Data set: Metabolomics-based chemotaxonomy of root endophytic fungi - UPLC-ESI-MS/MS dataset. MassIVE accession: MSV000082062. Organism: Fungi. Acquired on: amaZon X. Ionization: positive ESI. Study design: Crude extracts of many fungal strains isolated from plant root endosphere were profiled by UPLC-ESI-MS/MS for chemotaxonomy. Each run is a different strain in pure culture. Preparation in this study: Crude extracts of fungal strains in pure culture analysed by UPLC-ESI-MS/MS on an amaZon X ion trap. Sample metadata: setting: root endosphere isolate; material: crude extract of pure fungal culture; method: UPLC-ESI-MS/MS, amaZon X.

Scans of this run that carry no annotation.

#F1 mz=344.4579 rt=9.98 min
102.121 42
120.097 100
121.083 4
186.192 2
244.892 3
268.322 2
282.274 6
283.334 1
296.147 1
298.338 1
300.330 95
301.309 19
327.159 1

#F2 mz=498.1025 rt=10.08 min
144.115 1
236.150 12
237.128 1
478.391 5
479.372 2
480.360 100
481.325 34

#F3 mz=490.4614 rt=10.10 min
247.978 2
256.087 2
274.107 1
292.145 2
298.167 1
316.173 2
342.147 1
404.300 2
430.342 2
436.233 13
436.382 2
437.254 7
442.210 1
447.169 1
454.287 79
455.289 23
456.320 3
471.297 2
472.278 100
473.245 23
474.319 3

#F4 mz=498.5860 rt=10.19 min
236.138 12
237.052 1
353.137 1
457.101 3
479.370 2
480.344 100
481.320 31
482.324 5

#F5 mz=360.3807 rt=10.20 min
130.055 3
147.086 2
149.089 2
156.069 6
163.101 2
170.044 5
171.127 2
175.121 20
176.118 4
177.157 10
186.015 6
189.131 2
201.204 2
203.144 3
205.130 9
206.153 2
213.213 3
224.081 2
232.057 2
276.138 3
287.159 2
288.129 3
290.041 2
314.179 3
332.198 43
333.179 6
342.176 100
343.159 28

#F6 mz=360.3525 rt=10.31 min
130.045 3
131.137 2
133.114 2
156.013 4
170.039 7
173.125 2
175.150 28
176.139 2
177.145 14
186.022 7
187.167 4
189.121 4
198.038 2
205.223 6
210.081 2
214.088 2
234.063 2
235.991 2
288.189 2
294.210 2
300.095 2
314.286 2
318.167 2
332.173 32
333.241 9
341.351 2
342.151 100
343.160 17

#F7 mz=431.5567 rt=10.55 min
247.215 2
289.223 1
309.062 1
309.233 1
310.271 6
311.269 10
312.318 1
340.306 1
371.213 12
372.291 2
384.303 4
395.250 3
396.291 2
412.289 9
413.263 100
414.290 29
415.310 4

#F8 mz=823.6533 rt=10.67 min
369.051 19
384.153 6
400.249 6
423.199 52
424.079 9
441.157 8
477.303 26
478.375 6
495.201 8
551.176 9
569.220 57
570.145 6
623.238 100
624.229 42
661.252 19
677.299 44
678.245 15
695.294 26
743.358 6
751.292 41
752.325 22
766.834 6
769.260 60
770.243 9
803.332 10
804.364 7
806.258 6
821.551 10

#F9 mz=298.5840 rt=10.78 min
111.145 2
151.174 3
162.992 3
163.153 3
171.115 7
183.097 100
184.023 5
184.958 8
189.051 4
190.926 2
216.053 6
236.084 7
243.272 2
244.085 4
261.248 14
262.105 1
263.083 4
278.840 17
279.209 85
280.063 8
280.211 7
281.052 11

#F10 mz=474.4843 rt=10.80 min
236.113 7
314.077 2
438.253 15
439.242 6
456.324 100
457.322 30
458.359 4

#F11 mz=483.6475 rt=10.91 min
139.020 26
163.074 8
165.082 5
217.079 48
217.223 6
233.094 18
240.974 10
251.157 37
252.086 4
259.087 4
277.164 13
278.070 3
307.107 20
327.106 6
336.149 7
341.279 7
353.168 57
354.053 4
359.155 4
371.194 62
372.161 10
373.034 5
421.298 35
422.330 16
439.319 100
440.267 28
464.233 10
465.303 8

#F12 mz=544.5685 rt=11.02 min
157.096 3
159.150 2
171.082 2
173.126 3
175.118 11
187.130 3
189.123 2
195.088 3
197.125 2
211.092 2
213.125 2
215.147 2
241.146 2
251.185 4
253.176 2
267.222 2
269.216 5
297.192 2
375.301 4
377.319 100
378.306 26
379.280 2
393.302 20
394.316 4
411.286 19
412.301 2
510.184 2
526.284 2

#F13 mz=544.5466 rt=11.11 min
157.090 4
173.072 6
175.064 12
187.113 3
195.169 3
233.229 3
249.073 3
251.127 3
269.168 4
377.309 100
378.280 21
382.333 4
393.305 20
394.247 6
403.110 3
411.318 18
412.289 5
479.282 3
481.226 11
482.106 4
507.246 4
510.295 4
525.251 6
526.026 3
526.327 6
527.276 5
534.262 3
534.655 4

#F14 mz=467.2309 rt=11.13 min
159.053 5
283.056 5
307.211 7
311.005 18
325.398 5
337.320 14
354.885 9
367.213 82
368.288 17
389.332 5
390.459 5
397.159 8
403.243 8
404.147 16
406.317 10
407.474 13
423.185 6
439.304 6
447.044 7
447.501 12
448.189 24
449.262 100
450.213 20
451.384 47
451.900 9
460.965 5
463.377 11
465.365 6

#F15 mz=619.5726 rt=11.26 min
190.043 7
230.104 21
293.178 17
321.232 7
375.182 7
399.269 9
417.305 20
443.263 17
444.362 8
448.326 23
462.231 22
463.240 10
469.170 7
478.268 9
499.313 100
500.356 32
534.210 15
561.370 24
562.324 7
574.299 11
575.402 8
584.264 17
585.351 9
600.296 13
601.177 13
602.290 50
603.244 16
604.344 6

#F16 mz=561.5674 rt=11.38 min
227.050 13
306.080 14
326.679 12
353.190 37
375.225 17
391.112 12
393.191 14
399.249 14
427.322 11
449.306 14
455.260 19
460.273 14
498.024 12
502.281 12
502.917 13
509.897 11
514.171 36
515.223 17
517.157 15
525.270 14
532.148 12
540.065 15
542.280 72
542.593 11
543.277 100
544.342 62
545.481 33
546.130 12

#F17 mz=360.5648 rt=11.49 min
105.053 2
175.130 8
176.068 2
231.148 1
247.104 2
262.086 1
268.262 100
269.238 10
286.178 2
313.179 2
313.366 1
314.291 1
315.273 2
316.202 2
327.202 2
331.803 2
332.225 7
337.959 1
341.334 4
342.116 4
342.279 2
343.139 4

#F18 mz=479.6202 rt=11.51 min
191.981 10
217.871 2
229.116 2
246.067 2
248.089 2
260.195 2
286.066 2
287.211 2
337.137 2
349.181 4
353.181 96
354.177 25
355.208 6
356.168 4
357.387 2
371.150 9
372.329 3
381.220 100
384.304 3
393.237 2
421.303 2
443.283 2
445.230 2
459.085 2
460.314 7
461.326 3
462.290 4
463.224 13

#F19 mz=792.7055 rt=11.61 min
266.120 12
270.137 3
298.049 11
370.160 25
371.164 6
384.129 49
385.182 13
402.126 4
459.091 4
515.327 3
531.191 73
532.198 20
533.233 4
540.325 5
545.177 12
546.163 6
549.259 6
559.176 68
560.219 16
575.194 6
603.197 6
631.232 100
632.178 22
633.180 4
645.215 27
646.286 13
720.295 4
773.304 4

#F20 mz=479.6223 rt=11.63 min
191.953 13
218.036 6
233.137 5
270.022 6
272.070 5
336.085 10
337.192 6
349.168 7
353.211 100
354.130 29
355.195 52
356.091 7
371.177 41
372.188 11
381.263 19
394.243 13
394.443 5
395.331 10
418.190 5
421.314 9
433.231 7
440.312 9
442.274 5
460.257 21
461.264 36
462.220 18
463.213 33
470.664 10

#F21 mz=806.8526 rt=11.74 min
266.127 14
267.145 3
284.165 6
384.159 92
385.139 22
386.190 3
402.194 4
545.204 37
546.208 14
547.278 2
563.277 2
645.258 100
646.236 34
647.223 8
658.320 1
786.297 3
787.411 1

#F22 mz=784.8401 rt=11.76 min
234.087 8
244.142 50
245.146 7
262.095 100
263.073 13
280.107 3
344.232 1
362.181 15
363.139 3
364.135 2
380.103 1
441.238 5
494.846 1
495.237 7
495.711 1
505.250 2
523.210 22
523.383 2
524.221 9
540.652 4
541.138 21
542.130 3
623.268 9
624.242 3
656.208 2
657.339 2
756.312 12
757.353 3

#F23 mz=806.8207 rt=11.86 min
244.067 3
266.104 16
267.081 2
284.094 6
285.084 1
286.209 1
302.099 1
384.149 93
385.134 21
386.102 4
402.164 6
545.221 43
546.162 9
547.213 2
563.253 1
645.214 100
646.239 30
647.276 5
658.229 2

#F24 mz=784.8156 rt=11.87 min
233.892 5
234.097 9
244.086 62
245.070 12
262.072 100
263.057 15
280.030 2
362.228 15
363.217 4
381.148 3
459.366 2
495.144 9
496.114 5
522.785 6
523.202 34
524.169 13
540.324 2
541.125 14
542.200 4
623.193 6
624.253 3
708.022 3
752.411 3
756.342 13
757.393 8
765.553 3
767.064 2
782.997 4

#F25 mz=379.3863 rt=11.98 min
133.119 10
135.134 11
145.126 32
147.162 13
157.102 20
159.141 27
171.087 13
173.167 12
185.135 17
187.134 11
199.115 29
201.157 13
213.149 28
225.168 12
239.163 21
253.172 100
254.184 14
255.142 20
267.200 13
269.242 12
281.177 20
283.219 12
295.188 77
296.214 16
297.249 10
309.213 90
310.201 20
323.196 19

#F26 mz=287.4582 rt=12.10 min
121.081 13
123.165 16
133.140 5
135.109 14
137.108 6
147.068 10
149.173 7
157.112 6
161.109 27
163.109 6
171.059 5
173.147 7
175.088 65
176.072 5
187.179 4
189.124 16
199.081 7
203.124 29
204.178 5
213.155 19
217.086 6
227.157 7
229.109 4
231.067 11
243.207 4
259.200 6
269.200 100
270.230 14

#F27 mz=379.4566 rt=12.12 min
133.111 13
145.065 30
157.143 26
159.121 55
161.105 16
171.067 33
173.081 21
185.103 28
197.062 20
199.135 35
201.153 18
213.125 26
225.193 13
227.189 14
239.168 16
251.171 18
253.129 100
254.144 13
255.238 14
267.179 19
281.203 14
283.177 27
293.256 30
295.200 80
296.179 13
309.210 63
310.219 19
323.266 21

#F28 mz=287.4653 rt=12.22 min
121.106 4
123.147 15
135.100 7
145.079 4
147.097 10
149.059 3
151.177 3
159.057 6
161.115 17
163.119 7
173.171 5
175.102 51
176.117 3
185.126 5
187.157 4
189.078 20
199.087 6
203.090 21
204.168 4
213.134 14
217.164 7
227.138 9
229.132 5
231.150 9
245.224 4
259.168 5
269.182 100
270.186 9

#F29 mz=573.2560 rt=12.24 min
175.192 5
199.035 5
269.173 18
287.159 100
288.152 9
336.154 5
371.090 5
372.155 5
375.166 5
377.344 5
378.830 6
379.291 7
480.265 7
491.088 5
495.198 6
511.212 6
513.400 7
528.177 6
529.107 5
531.124 5
533.328 5
535.307 5
553.224 13
554.249 18
554.474 10
555.321 24
556.139 11
556.343 10

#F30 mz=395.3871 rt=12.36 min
200.975 10
213.100 19
228.236 29
239.230 15
251.255 50
253.114 23
257.095 14
267.112 13
268.038 19
269.155 59
291.196 16
293.229 46
295.192 16
307.144 26
309.149 21
310.208 20
311.189 59
321.180 11
323.161 18
324.178 12
335.230 29
337.284 18
339.198 10
375.325 69
376.237 58
377.278 100
378.322 41
383.353 10

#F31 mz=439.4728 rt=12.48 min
149.085 5
151.116 3
156.991 5
163.040 100
163.980 6
199.084 3
229.225 3
243.120 4
251.053 3
255.147 4
269.190 3
276.305 4
282.978 7
301.260 6
313.046 4
313.322 5
329.210 5
368.335 4
380.463 5
389.275 8
403.378 3
404.115 3
405.116 4
421.295 31
421.966 15
422.278 16
423.225 6
425.303 6

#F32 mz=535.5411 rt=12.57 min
217.961 11
239.959 11
256.960 14
258.100 13
285.190 24
286.209 10
299.053 18
339.173 37
340.123 11
351.218 11
368.964 10
394.268 10
460.202 12
461.238 16
473.194 19
475.296 14
487.153 14
489.239 51
490.226 20
491.223 91
492.272 27
503.234 28
504.261 34
505.230 100
506.184 36
520.181 19
527.366 11
528.303 11

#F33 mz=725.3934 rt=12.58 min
251.127 4
277.257 6
315.064 2
347.102 6
349.245 5
359.152 3
365.225 3
377.252 4
393.205 3
399.258 4
405.316 18
406.386 3
417.315 20
418.313 4
423.293 10
435.273 100
436.312 19
453.271 56
454.329 9
689.423 4
694.763 3
695.316 4
696.426 3
706.285 3
706.702 5
707.224 8
707.518 6
708.241 5

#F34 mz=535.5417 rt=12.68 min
257.141 25
327.116 20
337.169 27
339.278 41
390.062 21
405.193 19
407.377 23
461.171 26
473.331 32
475.175 29
476.262 35
487.155 21
489.187 50
490.121 20
491.232 94
492.294 24
500.236 20
501.196 21
503.306 30
505.217 100
506.354 26
515.393 19
516.336 59
516.586 19
517.314 93
518.269 55
518.500 37
519.297 52

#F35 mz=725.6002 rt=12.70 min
251.155 3
253.168 3
277.153 3
341.205 4
345.081 3
347.112 12
399.308 3
405.265 13
406.253 4
409.237 5
417.323 12
418.280 3
423.246 15
434.757 4
435.308 100
436.290 22
453.287 62
454.331 12
688.399 4
689.559 5
690.509 6
695.310 9
695.462 3
706.350 11
706.748 4
707.420 18
708.208 7
708.484 4

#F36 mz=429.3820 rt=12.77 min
185.121 3
241.156 14
245.144 3
259.127 4
269.188 11
285.150 17
286.159 5
287.181 35
288.171 6
295.249 3
303.190 11
305.206 11
309.221 4
313.258 6
315.147 5
327.127 4
341.201 8
365.294 13
383.298 47
384.285 8
391.339 6
393.317 22
394.270 7
409.284 11
410.265 5
411.270 100
412.294 25
413.304 4

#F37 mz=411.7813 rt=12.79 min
149.155 4
173.075 8
175.066 4
191.177 5
229.108 7
231.168 6
239.128 6
241.153 6
251.135 7
253.114 5
257.221 5
267.142 7
269.159 10
271.218 5
285.227 6
286.170 5
287.182 5
309.301 7
311.231 8
327.309 5
365.378 12
366.273 7
375.266 7
377.340 13
392.345 10
393.309 100
394.297 25
395.296 83

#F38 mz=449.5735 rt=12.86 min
173.959 15
178.990 14
191.061 15
198.147 17
216.115 13
280.928 12
310.298 44
311.367 14
312.355 100
313.387 19
339.220 25
349.303 15
369.212 68
370.263 64
382.196 13
387.835 19
390.117 14
393.294 15
403.148 13
405.148 16
410.210 17
411.295 41
412.456 29
429.372 33
430.311 29
430.964 15
431.267 18
432.354 18

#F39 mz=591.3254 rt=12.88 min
252.055 6
320.085 16
322.147 84
323.109 15
343.377 5
371.238 12
371.793 5
375.225 8
401.390 4
411.338 100
412.329 22
429.382 24
430.426 5
449.307 12
450.251 5
461.292 5
478.215 5
495.268 4
533.182 7
547.359 6
553.345 70
554.371 27
571.377 15
572.296 10
573.217 6
574.414 14
575.446 6
589.337 9

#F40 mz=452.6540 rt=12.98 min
172.202 6
184.195 6
254.951 2
281.275 3
283.132 3
295.118 9
309.137 28
310.373 11
311.166 7
312.371 100
325.126 19
339.099 2
393.260 3
408.174 3
410.241 6
411.159 27
413.202 16
430.951 4
431.298 3
432.058 5
432.392 10
432.993 7
433.383 8
433.771 5
434.308 3
435.362 5
450.692 3
451.011 3

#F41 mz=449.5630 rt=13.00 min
239.088 11
273.053 9
275.197 17
307.206 9
310.335 18
321.022 20
337.071 12
337.311 15
369.123 10
402.175 14
403.298 13
405.101 10
407.365 23
408.161 18
409.168 10
410.251 9
411.364 22
411.989 10
413.117 19
415.286 10
429.343 41
430.211 28
431.307 100
432.399 50
432.797 10
433.246 28
433.671 10
435.991 16

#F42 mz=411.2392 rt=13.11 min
125.153 3
147.088 1
171.086 1
173.072 9
175.097 9
187.078 1
189.137 3
191.082 24
192.096 2
201.099 4
205.095 2
207.159 1
213.112 7
215.159 9
216.127 2
227.112 2
229.180 2
231.142 4
265.166 3
267.133 6
269.167 3
295.117 1
309.154 2
323.184 3
324.163 1
391.313 2
393.299 100
394.263 34

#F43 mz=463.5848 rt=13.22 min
242.085 3
259.134 4
288.241 3
295.106 2
301.169 3
303.148 2
337.124 3
349.158 3
355.237 100
356.177 29
357.226 9
375.178 2
379.144 3
393.256 4
410.175 6
417.313 3
419.200 5
427.201 2
430.274 6
431.361 2
436.705 3
444.260 5
445.359 12
446.241 3
447.182 3
448.212 2
458.522 4
459.432 3

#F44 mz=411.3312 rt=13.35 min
147.150 6
171.065 4
173.053 7
187.136 5
191.053 11
195.066 5
201.096 4
213.163 6
215.114 9
223.107 5
227.109 6
243.103 5
265.202 6
267.178 6
269.132 9
281.163 9
285.168 10
295.203 4
299.175 5
309.216 6
323.195 7
327.146 7
375.258 5
391.195 9
391.385 6
392.304 6
393.295 100
394.266 24

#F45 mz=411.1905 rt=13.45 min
173.101 21
191.044 12
201.100 17
213.124 17
215.152 13
235.145 13
243.135 18
245.149 21
257.188 12
267.137 49
269.170 28
281.186 11
285.159 41
286.220 15
287.140 67
291.207 15
309.179 15
313.193 12
315.224 32
327.193 14
329.221 18
341.200 28
342.251 15
375.295 22
391.310 15
392.295 11
393.272 100
394.301 26

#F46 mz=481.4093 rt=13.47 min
227.092 41
277.142 16
283.068 35
301.163 17
315.057 14
353.168 19
354.236 24
355.123 100
356.230 18
357.021 16
393.238 31
395.213 15
396.038 15
409.245 15
421.299 26
437.370 73
457.112 21
460.145 17
461.227 21
462.031 20
462.361 18
463.253 85
464.151 31
464.407 39
465.126 45
465.480 39
471.215 18
476.306 16

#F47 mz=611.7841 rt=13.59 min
237.178 2
297.303 1
305.275 6
306.300 2
309.309 4
310.345 4
313.217 5
319.209 2
333.318 21
334.103 2
351.276 100
352.257 23
355.066 2
357.335 2
358.347 2
365.405 4
369.317 40
370.338 10
375.350 2
485.241 2
573.441 2
575.482 2
576.481 4
592.420 3
593.402 44
594.073 2
594.505 14
595.511 2

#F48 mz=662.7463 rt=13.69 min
293.272 1
349.069 1
378.270 2
379.313 2
380.305 100
381.281 31
382.285 6
394.210 1
423.464 2
449.241 1
489.284 3
491.335 1
503.303 2
521.389 2
549.126 1
551.352 2
552.225 1
585.990 1
599.446 1
615.395 1
622.274 1
625.372 1
627.413 3
640.959 1
642.928 2
644.293 2
645.319 3
646.329 1

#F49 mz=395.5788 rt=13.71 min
125.104 4
185.139 5
199.190 6
209.123 5
213.161 4
215.211 6
237.168 4
241.133 11
251.143 25
252.149 4
253.174 10
269.188 37
270.180 7
271.168 14
279.179 4
283.298 4
293.215 43
294.240 9
297.210 8
307.218 17
308.223 5
311.217 100
312.199 19
325.218 15
335.262 13
336.233 5
377.316 94
378.291 25

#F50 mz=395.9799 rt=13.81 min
185.141 4
199.165 5
209.120 4
213.086 5
215.149 6
229.069 4
237.110 5
241.069 8
251.127 33
252.141 7
253.175 12
269.184 33
270.180 5
271.179 10
293.169 33
294.223 6
295.228 6
297.255 7
307.195 17
308.216 7
311.165 87
312.197 16
325.195 13
326.212 4
335.171 8
337.296 7
377.296 100
378.280 33

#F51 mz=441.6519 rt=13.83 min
133.081 15
147.149 13
149.076 14
161.174 11
163.078 10
173.111 13
175.220 17
187.101 17
189.038 13
191.170 12
215.107 21
229.126 12
233.134 14
235.126 24
245.271 16
247.149 29
257.210 10
259.220 11
283.177 10
285.185 24
287.138 27
295.185 11
304.163 14
405.374 14
406.343 22
409.251 10
423.323 100
424.399 26
